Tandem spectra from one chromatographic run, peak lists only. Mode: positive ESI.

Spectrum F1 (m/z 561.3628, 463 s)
561.361:100  311.294:27  312.298:7  559.371:6  559.416:4  558.402:4  558.888:3  133.085:3  89.060:2  177.110:2  313.302:2  417.733:1  559.847:1  144.076:1  254.141:1  87.042:1  550.869:1  85.098:1

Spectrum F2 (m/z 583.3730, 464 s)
583.376:100  311.294:21  312.299:5  580.892:3  581.404:3  581.364:2  572.388:2  199.130:2  89.057:2  210.112:2  565.466:2  188.104:1  133.087:1  572.883:1  187.143:1  484.365:1  427.275:1  218.134:1

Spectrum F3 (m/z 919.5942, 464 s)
919.595:100  311.293:5  915.592:3  917.604:3  916.600:3  312.298:3  917.571:2  628.258:2  309.273:2  917.674:2  916.079:1  635.335:1  916.790:1  229.137:1  89.061:1  283.267:1  470.356:1  915.533:1

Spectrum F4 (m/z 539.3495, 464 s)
539.349:100  311.295:25  312.298:8  537.339:7  177.112:5  537.373:5  133.085:4  89.059:3  528.862:2  536.876:2  537.835:1  313.299:1  85.101:1  221.139:1  210.116:1  166.092:1  528.359:1  232.129:1

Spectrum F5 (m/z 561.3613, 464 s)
561.360:100  311.295:24  312.296:7  559.405:5  558.891:3  550.375:3  558.446:3  558.408:3  177.112:3  557.404:3  559.350:2  133.086:2  89.061:2  558.349:2  313.305:2  550.874:2  85.103:2  210.111:1

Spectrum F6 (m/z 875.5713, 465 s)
875.572:100  873.578:4  312.296:3  311.296:3  871.552:3  872.054:2  873.635:2  133.086:2  872.558:2  872.604:1  215.135:1  591.287:1  199.132:1  846.514:1  147.113:1  395.374:1  309.286:1  445.366:1

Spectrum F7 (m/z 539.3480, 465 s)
539.346:100  311.293:30  89.060:6  537.377:5  537.334:3  133.080:3  312.298:3  528.353:2  345.218:2  536.863:2  313.297:2  191.190:2  353.213:2  195.064:2  199.121:2  183.067:2  210.115:1  221.143:1

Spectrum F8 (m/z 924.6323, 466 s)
924.630:100  920.602:9  921.616:6  922.613:2  639.353:2  311.296:2  312.304:1  921.695:1

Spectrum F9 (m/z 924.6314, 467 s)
924.631:100  920.605:5  921.604:3  639.356:2  920.672:2  922.597:1  312.295:1

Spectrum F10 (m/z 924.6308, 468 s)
924.631:100  921.605:3  920.605:3  311.289:1  639.364:1  920.674:1  922.608:1

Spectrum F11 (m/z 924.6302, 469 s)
924.630:100  921.608:4  922.570:2  920.594:2  920.676:2  312.295:2  922.620:1  639.350:1  920.541:1

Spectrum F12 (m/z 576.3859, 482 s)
576.384:100  573.425:43  574.417:9  565.395:6  572.419:5  133.086:4  199.128:4  89.061:4  177.111:3  574.374:3  311.286:2  232.128:2  97.105:2  221.139:2  349.173:2  164.104:2  255.148:2  143.091:2

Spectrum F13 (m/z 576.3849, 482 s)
576.386:100  573.424:12  574.424:10  89.060:10  565.402:4  572.422:4  177.113:3  333.191:3  210.118:3  421.211:3  543.897:2  574.530:2  573.902:2  313.269:2  337.312:2  127.114:2  403.225:2  560.496:2

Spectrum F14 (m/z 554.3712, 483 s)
554.372:100  89.061:5  552.403:4  133.082:4  551.402:3  358.272:3  551.898:3  121.102:3  311.289:3  188.102:3  177.116:2  552.688:2  243.147:2  543.388:2  221.143:2  275.247:2  295.298:2  277.184:2

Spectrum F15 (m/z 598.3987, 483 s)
598.399:100  596.424:8  89.061:7  177.110:6  596.895:5  339.334:5  133.083:4  387.343:3  596.507:3  596.381:3  587.921:3  595.928:3  595.871:3  595.425:2  596.593:2  587.402:2  568.373:2  596.720:2

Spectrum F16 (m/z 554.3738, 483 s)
554.372:100  551.386:7  552.366:5  89.061:5  133.085:4  543.378:4  417.252:3  543.884:3  551.879:2  210.115:2  243.157:2  341.338:2  144.076:2  417.746:2  90.061:2  395.232:2  149.130:2  177.112:2

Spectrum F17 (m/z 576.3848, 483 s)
576.384:100  573.425:18  574.411:8  574.378:5  337.308:3  573.901:3  565.891:3  565.387:3  574.884:3  221.135:3  199.128:2  283.276:2  573.936:2  83.086:2  279.199:2  574.328:2  273.185:2  241.183:2

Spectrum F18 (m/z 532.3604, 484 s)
532.358:100  529.400:19  530.398:10  89.061:7  80.058:4  221.143:4  133.072:4  337.310:3  188.104:3  171.104:3  521.033:3  395.224:3  210.114:2  277.296:2  190.120:2  245.142:2  199.127:2  433.518:2

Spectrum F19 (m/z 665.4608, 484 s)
665.462:100  663.464:18  184.075:14  311.298:8  89.061:7  309.278:5  662.443:5  662.931:5  662.400:5  409.217:5  101.059:4  175.130:3  661.935:3  662.498:3  177.109:3  209.076:3  663.894:3  301.301:3

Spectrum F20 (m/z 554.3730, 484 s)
554.370:100  552.394:8  551.386:8  395.229:6  283.256:3  516.299:3  133.085:3  154.082:3  405.045:3  543.400:3  210.111:3  309.267:3  405.351:2  552.674:2  199.125:2  493.359:2  309.090:2  380.279:2

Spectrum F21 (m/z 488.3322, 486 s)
488.332:100  133.085:17  485.362:11  141.166:6  85.097:6  235.122:6  188.102:5  445.360:4  232.125:4  321.172:4  107.067:4  143.087:4  177.117:4  351.195:4  125.059:4  131.068:3  89.059:3  289.097:3

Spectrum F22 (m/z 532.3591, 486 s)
532.360:100  530.388:7  144.078:5  529.418:5  232.132:4  530.340:4  521.359:3  396.723:3  166.093:3  340.329:3  175.130:3  395.221:2  260.070:2  251.044:2  529.361:2  99.077:2  299.292:2  99.117:2

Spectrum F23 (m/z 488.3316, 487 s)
488.333:100  485.386:12  89.061:8  133.085:6  235.136:5  351.194:5  485.335:4  177.103:4  127.146:4  429.272:3  210.112:3  161.125:3  178.904:3  186.131:3  261.224:3  159.113:3  179.136:3  221.130:3

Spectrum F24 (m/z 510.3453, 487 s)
510.347:100  467.347:8  188.100:7  89.062:7  221.139:5  491.410:4  83.086:4  351.725:3  470.345:3  342.354:3  409.301:3  499.806:3  508.424:3  213.149:3  359.766:3  101.093:3  251.126:3  340.337:3

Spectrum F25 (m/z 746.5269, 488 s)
744.490:100  215.143:72  743.551:71  743.501:68  186.122:60  746.525:45  744.986:44  117.093:41  89.060:39  175.119:37  81.031:35  273.187:35  311.296:33  291.222:31  675.423:31  744.441:31  743.964:30  672.975:30

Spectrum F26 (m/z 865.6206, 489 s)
865.625:100  863.562:11  862.542:6  861.555:6  864.042:5  861.665:3  863.659:3  862.620:3  862.041:3  309.276:2  199.134:2  863.049:2  862.671:2  311.292:2  323.263:2  452.378:2  133.086:2  283.258:2

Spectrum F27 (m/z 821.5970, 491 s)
821.599:100  820.017:11  819.544:9  311.296:5  817.537:5  818.515:4  309.276:4  818.010:4  817.500:3  819.029:3  817.632:2  283.258:2  818.998:2  184.066:2  818.619:2  319.216:2  817.670:2  312.295:2

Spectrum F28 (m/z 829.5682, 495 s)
829.563:100  827.023:17  826.579:15  827.596:13  827.519:12  828.033:11  826.531:11  826.016:9  826.473:8  309.279:7  748.483:7  545.280:7  825.521:5  825.560:4  177.110:4  313.303:4  641.498:4  621.353:4

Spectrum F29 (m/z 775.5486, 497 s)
773.530:100  117.090:79  244.165:53  773.989:48  771.539:47  215.145:35  771.498:32  772.561:32  101.095:29  186.128:27  99.076:26  233.176:26  309.279:26  175.133:25  772.492:24  772.003:23  311.287:22  313.208:20

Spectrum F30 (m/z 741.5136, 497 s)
741.514:100  738.469:17  739.501:11  311.302:10  738.973:7  283.263:7  737.490:7  739.990:6  310.280:6  101.057:6  737.540:5  738.756:5  332.196:5  147.117:4  298.967:4  681.444:4  493.231:4  497.393:4
